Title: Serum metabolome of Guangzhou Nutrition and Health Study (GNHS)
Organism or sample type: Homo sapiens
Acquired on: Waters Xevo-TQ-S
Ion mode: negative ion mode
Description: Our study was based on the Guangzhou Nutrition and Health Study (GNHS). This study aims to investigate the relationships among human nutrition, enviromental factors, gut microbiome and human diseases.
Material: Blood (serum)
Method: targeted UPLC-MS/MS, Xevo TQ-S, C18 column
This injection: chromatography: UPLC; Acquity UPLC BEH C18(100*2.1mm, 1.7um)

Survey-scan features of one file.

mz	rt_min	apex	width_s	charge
236.000	6.73	3.0e3	13	-
429.000	6.98	1.6e4	1	-
236.000	7.00	8.3e3	2	-
